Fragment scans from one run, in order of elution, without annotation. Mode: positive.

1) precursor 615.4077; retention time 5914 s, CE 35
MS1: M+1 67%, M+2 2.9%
strong (>30%): 597.4005
medium (5-30%): 221.0870 287.2868 299.3223 389.4096 429.4594 557.5673 579.5465 587.6385
weak (<5%): 211.1653 223.1557 225.1277 233.1606 247.2530 261.3145 285.1967 311.2849 363.3979 371.2464 377.2568 387.3639 445.3932 447.4500 457.3380 509.3881 539.5497 555.5355 598.4001

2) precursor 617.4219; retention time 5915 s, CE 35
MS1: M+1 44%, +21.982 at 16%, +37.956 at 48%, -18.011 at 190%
strong (>30%): 582.4438 599.4241 600.3218
medium (5-30%): 209.1720 216.0222 221.1024 223.2688 272.2971 274.1244 323.1656 327.4015 361.1406 362.4292 366.1451 377.2891 383.3043 399.4491 405.4467 442.4267 449.3197 457.4510 458.4766 491.2503 505.7538 526.3304 556.8860 559.7023 581.4645

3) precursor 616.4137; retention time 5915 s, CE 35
strong (>30%): 597.4238 598.4251
medium (5-30%): 429.5264 430.3964 557.5717 558.4535 580.5650
weak (<5%): 209.2072 221.0885 224.0700 233.1655 248.2540 285.1916 291.2589 301.3666 311.3261 315.3558 364.4133 377.3702 378.4538 390.3204 448.3306 476.5822 523.5585 524.6047 541.5692 582.6505 599.2306

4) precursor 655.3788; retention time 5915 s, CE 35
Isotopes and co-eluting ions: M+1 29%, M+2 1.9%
strong (>30%): 549.4016 563.4319 597.4882
medium (5-30%): 327.3457 384.4019 491.3674 539.5650 611.5150 623.4103 636.5875 637.5450
weak (<5%): 333.7007 385.4218 457.3825 505.3160 613.3621 622.2301 627.4062

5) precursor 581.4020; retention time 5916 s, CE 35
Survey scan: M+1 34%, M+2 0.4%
strong (>30%): 563.4449 564.4868
medium (5-30%): 209.0820 235.1739 247.0886 285.3235 311.1929 313.2061 355.3915 379.3331 413.4332 481.4949 505.3748 506.4304 523.5709 539.5767
weak (<5%): 207.0920 221.0739 286.2004 301.3320 339.3495 414.4288 447.6512 461.4992 479.4726 487.4885 489.5399 497.4332

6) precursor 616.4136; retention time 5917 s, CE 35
strong (>30%): 597.4507 598.5143
medium (5-30%): 261.2497 429.5085 430.4775 447.4089 557.3619 558.5018 579.5261 580.6275
weak (<5%): 207.0985 210.9008 222.0810 233.0472 235.2265 247.2128 311.2621 321.1741 367.1274 387.4086 389.0910 399.8801 443.2068 446.4059 497.4440 540.6230 555.3734 588.8802

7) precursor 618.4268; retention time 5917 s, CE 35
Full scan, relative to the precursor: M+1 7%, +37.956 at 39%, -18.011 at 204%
strong (>30%): 599.7541 600.5821
medium (5-30%): 284.9188 365.4410 430.4605 527.9258 542.3223 582.6225
weak (<5%): 191.2187 202.0467 211.1216 228.1321 238.2355 263.1293 349.4301 355.2698 376.1562 435.4018 439.3293 446.0256 498.2542 500.5804 501.3306 517.7024 530.0338 538.4447 588.5643 603.2624

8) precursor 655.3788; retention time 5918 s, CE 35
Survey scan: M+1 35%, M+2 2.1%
strong (>30%): 597.4947
medium (5-30%): 491.4066 549.3979 563.3965 636.6812 637.4454
weak (<5%): 327.3493 384.2891 385.3269 443.5404 457.4941 505.2571 539.4691 611.5010 613.4285 622.3943 623.4365

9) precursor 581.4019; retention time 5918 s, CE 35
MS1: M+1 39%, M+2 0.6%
strong (>30%): 413.3941 563.4633 564.4613
medium (5-30%): 221.1850 247.2144 249.2577 261.2690 273.2061 285.0638 299.2430 311.2438 317.3937 341.3146 364.6639 395.3501 414.2845 423.3614 441.2147 455.3611 481.3762 482.3760 497.6024 505.5060 506.4420 521.3284 523.5292 539.6526 540.5601

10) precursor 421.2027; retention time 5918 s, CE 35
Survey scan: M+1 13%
strong (>30%): 287.1153 403.2711
medium (5-30%): 135.1105 187.1367 319.3107 335.2517 337.2678 339.0747 341.0954 365.1812 391.2996 393.2864
weak (<5%): 159.0969 169.0177 217.0856 247.2444 285.1315 299.1493 313.1671 317.2784 321.1835 325.3127 333.1821 347.0842 353.1607 375.3347 379.1613 402.3070

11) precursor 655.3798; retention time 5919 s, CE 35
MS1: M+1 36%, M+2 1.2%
strong (>30%): 549.4402 597.4280
medium (5-30%): 491.4104 539.4800 563.4763 636.7170 637.5745
weak (<5%): 327.3194 384.3115 402.4527 457.4637 505.3489 605.2751 611.5216 613.4382 623.1998

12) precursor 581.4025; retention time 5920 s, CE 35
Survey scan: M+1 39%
strong (>30%): 563.4482 564.4039
medium (5-30%): 195.1453 221.1967 247.0540 273.3154 287.2776 299.2593 311.2273 315.3818 317.2370 353.1782 363.3057 395.3597 413.3586 414.4815 417.4315 441.4547 461.3791 463.4222 479.5844 481.5004 482.5293 487.5597 497.4678 505.4485 523.4602 539.4156

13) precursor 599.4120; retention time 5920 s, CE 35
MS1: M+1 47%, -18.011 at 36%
strong (>30%): 582.5710 583.5447
medium (5-30%): 209.1729 221.0488 233.0588 273.2076 299.3280 311.3246 315.2564 326.3708 366.1970 371.1660 399.4880 415.2792 418.3351 429.4191 432.4512 456.3141 501.5909 516.4393 517.5027 541.5361 542.5745 558.6264 559.6343 560.3109 565.6716 584.5449

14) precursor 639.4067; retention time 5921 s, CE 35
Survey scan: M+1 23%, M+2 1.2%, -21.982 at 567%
strong (>30%): 563.4492 581.4493 621.5859
medium (5-30%): 389.2761 457.3812 515.5095 533.4923 547.5215 603.5054 620.8871
weak (<5%): 406.8731 441.4763 471.3748 475.4534 489.4097 523.4123 529.4177 611.5279

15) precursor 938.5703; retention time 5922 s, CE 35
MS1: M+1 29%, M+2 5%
strong (>30%): 431.1202 432.4335 449.4225 493.5977 665.7798 685.2564 756.5436 779.6229 819.3808 823.7239 846.4305 887.6779 902.6973
medium (5-30%): 262.2776 434.3350 594.2599 671.5048 701.3187 757.4554

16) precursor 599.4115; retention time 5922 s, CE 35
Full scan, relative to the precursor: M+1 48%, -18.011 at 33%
strong (>30%): 582.5891 583.4656
medium (5-30%): 192.2363 209.0822 210.1899 225.0418 236.1251 278.1741 290.2272 300.1319 357.2971 364.4440 377.2108 378.3264 379.2979 418.1381 432.2582 433.5201 445.4119 451.5300 458.5151 509.4614 525.5628 542.5037 543.5379 555.2723 565.5535 584.5260

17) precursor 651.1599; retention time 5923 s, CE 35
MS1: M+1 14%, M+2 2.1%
strong (>30%): 271.0815 519.2126
medium (5-30%): 565.1837
weak (<5%): 433.0884 475.1221 632.5712

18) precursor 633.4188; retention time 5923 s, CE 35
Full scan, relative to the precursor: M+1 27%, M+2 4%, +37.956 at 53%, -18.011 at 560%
strong (>30%): 597.2655 615.5212
medium (5-30%): 211.1716 234.1209 255.2074 287.1960 293.3145 377.0240 385.3692 407.0012 415.4674 435.4654 436.4479 465.3317 467.1190 472.4803 477.6747 501.3461 535.4019 541.4924 566.4982 575.3821 579.7725 585.6397 587.1750 598.4125 608.0665 613.8245

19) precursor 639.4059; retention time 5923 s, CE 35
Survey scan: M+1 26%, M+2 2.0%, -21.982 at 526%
strong (>30%): 563.4720 581.4568 621.4749
medium (5-30%): 389.2065 457.4804 475.4485 489.4310 515.4401 533.4647 547.4853
weak (<5%): 471.4898 523.4213 529.6405 603.4590 611.5275

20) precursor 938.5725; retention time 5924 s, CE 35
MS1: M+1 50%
strong (>30%): 417.2800 431.2617 570.4343 667.6778 685.8882 903.4225 920.4680
medium (5-30%): 369.0625 436.3061 458.0374 548.4744 557.5285 563.8338 653.7668 705.1132 717.2481 801.5342 806.7868 861.8569 878.1627 901.9400 904.0610 919.2038

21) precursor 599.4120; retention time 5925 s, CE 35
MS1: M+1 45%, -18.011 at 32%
strong (>30%): 582.5247 583.4728 584.3332
medium (5-30%): 181.1976 209.2223 273.9780 299.8082 312.1968 363.3928 366.2388 377.3568 378.3638 410.4945 418.4681 432.4236 433.4641 516.6285 542.5628 543.5169 558.3560 559.6966 565.6021
weak (<5%): 229.1599 277.2921 309.2753 311.3531 371.2947 499.2877

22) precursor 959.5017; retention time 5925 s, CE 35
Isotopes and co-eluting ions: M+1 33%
strong (>30%): 795.5817
medium (5-30%): 471.3246 527.3539
weak (<5%): 481.1750 625.3761 923.6483 940.2783

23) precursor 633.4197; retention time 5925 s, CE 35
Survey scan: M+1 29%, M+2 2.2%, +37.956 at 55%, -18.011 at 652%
strong (>30%): 615.2355
medium (5-30%): 195.0358 211.2581 223.0365 279.1043 301.2814 309.0852 329.2168 352.7187 355.3896 373.3577 381.2355 395.4367 407.4293 471.3335 483.3246 517.5309 523.4058 528.2694 530.3975 553.5386 575.5176 585.2358 587.7054 589.5691 597.5829 616.0082
weak (<5%): 605.2371

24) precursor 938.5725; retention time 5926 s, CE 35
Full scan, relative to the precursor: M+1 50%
strong (>30%): 535.4936 683.5262 903.1537
medium (5-30%): 417.3331 458.2763 480.4937 491.6578 607.5562 635.5714 642.5306 661.3946 686.5141 711.5958 739.3826 775.7366 777.7896 822.8727 839.2732 871.5939 875.4804 878.9732 893.0005 895.8177 904.0329 904.7369 920.6027 921.6093 938.5695

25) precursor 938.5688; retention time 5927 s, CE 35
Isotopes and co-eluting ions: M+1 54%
strong (>30%): 417.4199 418.1589 642.9443 659.4796 808.6074 830.0328 846.0252 885.6794 902.7440 903.6306 921.2407
medium (5-30%): 371.1586 374.3812 432.0547 473.0236 682.7210 739.9448 835.8807 864.0707 881.9307 901.4116 919.5176 920.1807

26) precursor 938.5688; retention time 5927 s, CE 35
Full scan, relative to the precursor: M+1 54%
strong (>30%): 903.3902
medium (5-30%): 417.2452 418.2979 450.4857 458.3683 541.9224 589.1377 659.6909 683.4282 721.8500 739.8923 806.8372 861.5064 878.0005 880.3015 889.6088 904.4398 921.2010

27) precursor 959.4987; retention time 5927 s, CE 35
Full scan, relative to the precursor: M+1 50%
strong (>30%): 795.5467
medium (5-30%): 471.3506 527.2766

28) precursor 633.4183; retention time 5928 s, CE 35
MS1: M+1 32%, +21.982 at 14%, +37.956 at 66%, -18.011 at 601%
strong (>30%): 614.6851 615.6375
medium (5-30%): 189.2014 289.0969 301.3519 311.2045 331.2073 406.9995 421.3858 422.1112 425.4963 429.0203 479.4114 481.4503 517.6620 520.8319 528.0999 529.5052 552.9921 558.8710 570.7185 573.1867 575.2639 579.3629 587.4662 605.6885

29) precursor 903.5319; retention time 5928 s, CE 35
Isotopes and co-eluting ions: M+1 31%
strong (>30%): 471.3607 575.6406 885.5533
medium (5-30%): 282.9295 325.1970 453.2114 537.1914 539.6608 550.3795 566.6854 579.4780 597.5012 613.4621 674.3533 699.4285 702.9836 703.7996 717.2206 721.4763 736.4866 739.5149 785.6815 814.7213 841.7996 844.5891
weak (<5%): 565.3822 675.8717 771.3079

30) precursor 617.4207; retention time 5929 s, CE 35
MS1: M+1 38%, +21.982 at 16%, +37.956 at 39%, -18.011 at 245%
strong (>30%): 598.6223 599.6188
medium (5-30%): 237.1079 339.1470 365.4039 390.4105 430.5080 431.3904 541.4976 557.9536 558.7525 559.5308 597.9741
weak (<5%): 208.0349 221.0953 234.1531 235.1049 247.9743 304.3741 324.3835 352.3917 380.4011 457.4438 511.4922 518.7831 531.2746 563.7341 600.3273

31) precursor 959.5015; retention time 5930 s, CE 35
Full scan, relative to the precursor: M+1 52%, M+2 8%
strong (>30%): 527.3560 795.5124
medium (5-30%): 471.2100

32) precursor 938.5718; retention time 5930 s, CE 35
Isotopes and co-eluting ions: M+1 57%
strong (>30%): 903.3630
medium (5-30%): 431.0928 526.3498 628.4018 659.7241 663.7880 707.7820 805.1928 840.5385 857.3299 878.8774 890.4764 894.7516 904.3889 920.7234 921.5269
weak (<5%): 611.4852

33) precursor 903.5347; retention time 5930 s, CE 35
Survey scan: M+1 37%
strong (>30%): 471.4107 575.5826
medium (5-30%): 453.5129 557.5234 617.4658 635.6636 703.6754 721.8445 739.6117 743.6950 867.5873 884.8079
weak (<5%): 311.3531 447.3936 485.4739 572.6489 623.4062 625.3683 638.3792 705.8801 842.9417 846.0114 856.8970 885.4573

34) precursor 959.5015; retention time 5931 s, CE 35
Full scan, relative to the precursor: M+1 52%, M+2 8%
strong (>30%): 527.3299 795.4597 796.5353
medium (5-30%): 471.3358
weak (<5%): 528.3843

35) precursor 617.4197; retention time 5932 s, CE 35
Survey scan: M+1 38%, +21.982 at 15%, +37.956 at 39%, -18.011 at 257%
strong (>30%): 558.5297 598.4986 599.5879
medium (5-30%): 247.1763 261.9529 301.2491 431.2684 559.5801 581.5076
weak (<5%): 217.0913 220.9897 222.0428 245.2615 276.3386 287.0898 353.9400 372.1507 377.3040 432.5311 443.3861 448.4081 457.4573 498.5256 504.8181 520.8580 543.5381 561.2924 573.7911

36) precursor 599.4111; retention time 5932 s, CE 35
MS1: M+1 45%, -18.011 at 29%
strong (>30%): 377.3940 378.4115 431.2855 541.5285 542.5672 581.4590 582.4887 583.4764
medium (5-30%): 209.0919 221.1077 223.1647 233.1837 261.2428 291.2955 339.3083 365.3541 375.4296 417.4066 418.4078 432.4718 459.4250 460.3589 499.4846 524.4894 540.6001 557.5917 558.5798 564.5883

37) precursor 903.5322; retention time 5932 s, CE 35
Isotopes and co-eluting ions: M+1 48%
strong (>30%): 471.4374 575.5862 885.5519
medium (5-30%): 453.2903 539.5389 557.5299 635.3875 739.2427 856.8077
weak (<5%): 325.3884 555.1500 565.4128 625.5616 769.6050 791.4799 805.5392 808.8202 849.6982

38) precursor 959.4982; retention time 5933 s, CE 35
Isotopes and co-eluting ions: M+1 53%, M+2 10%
strong (>30%): 795.4816 796.5518
medium (5-30%): 471.2039 527.3367
weak (<5%): 472.2134 528.3459 941.5451

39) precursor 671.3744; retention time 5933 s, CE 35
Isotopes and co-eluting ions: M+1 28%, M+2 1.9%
strong (>30%): 565.3900 613.3958
medium (5-30%): 473.3493 507.4531 555.4490 579.4503
weak (<5%): 459.1863 521.4349 653.4268

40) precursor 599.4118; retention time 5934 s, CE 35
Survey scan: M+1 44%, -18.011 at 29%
strong (>30%): 377.3043 431.4396 541.5513 563.4354 581.5663
medium (5-30%): 209.2123 221.1742 233.2377 247.1269 249.2581 273.2341 299.3355 311.1621 325.3706 365.4418 373.4061 379.4437 383.3467 391.3671 413.4688 417.4226 459.4056 497.2687 499.4501 507.3976 523.4208 557.5538 580.7656

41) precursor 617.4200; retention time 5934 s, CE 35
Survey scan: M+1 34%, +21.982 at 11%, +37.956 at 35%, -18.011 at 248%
strong (>30%): 558.5807 559.5914 598.5306 599.4757
medium (5-30%): 271.2814 291.2921 312.0396 338.2670 399.3683 419.4708 429.4442 446.2642 465.4958 514.2308 519.1088 525.6248 554.5728 557.8609
weak (<5%): 247.9644 372.1297 373.2241 380.3187 384.8911 461.0364 481.7845 536.2350 573.5634 581.6422

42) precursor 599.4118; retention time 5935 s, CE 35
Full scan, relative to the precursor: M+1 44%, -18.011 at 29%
strong (>30%): 377.4153 378.3441 417.4313 431.3316 541.4811 542.4484 581.4795 582.5403 583.4615
medium (5-30%): 209.2011 223.2690 235.1416 311.3181 321.1537 325.3741 339.0998 363.4189 365.2462 366.4284 379.3831 432.3452 443.4366 459.4008 500.4081 556.9479 557.5511 558.5638 563.5818

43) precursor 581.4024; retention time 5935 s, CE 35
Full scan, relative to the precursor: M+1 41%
strong (>30%): 563.4443
medium (5-30%): 209.2060 221.2198 247.2676 261.2269 273.2420 299.3442 311.3444 317.2914 357.3849 373.4243 377.3978 383.3564 395.4078 413.5012 425.2675 439.4646 441.3815 479.4717 481.4296 505.5233 523.5473 539.5776
weak (<5%): 269.2091 287.0011 307.2999 427.5003 521.5306

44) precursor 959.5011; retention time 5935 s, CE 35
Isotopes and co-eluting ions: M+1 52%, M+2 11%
strong (>30%): 795.4341 796.5757
medium (5-30%): 471.2654 527.2601 528.3041
weak (<5%): 472.3383

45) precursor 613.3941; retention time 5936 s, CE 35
strong (>30%): 597.4470
medium (5-30%): 261.2502 429.4208 557.5202
weak (<5%): 221.2068 247.1750 273.2906 275.1901 285.3027 287.3293 297.3047 311.2636 323.2849 329.3713 351.3875 363.2586 364.4030 377.4248 389.2927 391.4451 445.5002 447.4094 483.3555 497.5090 521.4302 539.5043 555.4899 579.5850

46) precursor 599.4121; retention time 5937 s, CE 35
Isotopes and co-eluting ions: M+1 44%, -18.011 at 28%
strong (>30%): 377.3008 541.5541 581.4151
medium (5-30%): 209.1644 221.1935 223.2147 233.1681 247.2597 249.1811 261.1820 273.2564 287.2783 289.1880 311.3840 365.4016 375.3847 379.3676 383.3835 391.4366 417.4445 430.7664 431.3729 459.3961 481.4870 499.4250 523.5416 557.5513 563.5112

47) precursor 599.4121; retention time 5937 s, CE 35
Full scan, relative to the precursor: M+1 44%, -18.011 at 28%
strong (>30%): 377.3516 541.4136 542.5045 581.5182 582.5739 583.4684
medium (5-30%): 209.1680 233.2596 273.0976 301.3245 309.2185 364.2439 365.3052 378.4331 379.3597 395.4713 413.2922 417.3224 418.3010 431.3478 432.5255 459.3931 499.3770 500.3581 557.5452 558.5345 563.6061 564.6416

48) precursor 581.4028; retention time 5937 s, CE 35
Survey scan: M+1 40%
strong (>30%): 563.4230
medium (5-30%): 247.1718 261.1986 269.1797 273.2477 285.1689 287.2088 299.2208 311.3034 313.3582 339.3495 373.2650 377.3880 383.3157 395.4169 413.4376 441.4457 463.3843 481.4818 489.3351 505.4435 523.6029 539.4477 545.4235
weak (<5%): 209.1604 223.1423 427.3840 461.4324

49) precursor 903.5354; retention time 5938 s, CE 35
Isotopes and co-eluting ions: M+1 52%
strong (>30%): 471.4609 472.3053 575.5062 576.5570
medium (5-30%): 453.3897 557.5800 558.7170 635.6102 721.4097 739.4952 886.0355
weak (<5%): 491.2178 502.5043 527.4287 539.6396 622.5042 636.3708 703.2730 740.6412 763.3517 786.0176 843.7294 845.6022 848.7413 868.2405

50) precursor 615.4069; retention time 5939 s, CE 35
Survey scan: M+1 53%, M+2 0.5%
strong (>30%): 597.4495
medium (5-30%): 389.3099 429.3333 557.5532
weak (<5%): 221.2154 245.1954 247.2234 261.3016 273.2860 275.2719 285.3107 287.2062 299.3584 311.2284 323.2892 329.2524 351.3344 353.3580 363.3102 377.3947 391.3323 445.4656 447.4645 497.5219 509.3584 523.3235 539.4503 579.5516

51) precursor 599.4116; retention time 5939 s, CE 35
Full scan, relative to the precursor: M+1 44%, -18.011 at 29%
strong (>30%): 377.3878 417.3903 431.4157 541.4680 563.5555 580.9036 581.5508
medium (5-30%): 209.1685 221.2141 223.1781 233.1341 247.1964 273.2679 275.1431 291.2670 299.2310 311.2108 365.3658 375.3090 391.3931 430.4095 459.3059 499.5098 507.3106 523.4141 539.5060 540.5158 557.5728

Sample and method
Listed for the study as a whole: Petroselinum crispum, blank sample
Acquired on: LTQ-FT (Thermo Fisher Scientific)
Run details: treatment: cultivation shelf grown, 34S labeled; tissue: shoot; organism: Petroselinum crispum
Project: LC-MS analysis of parsley
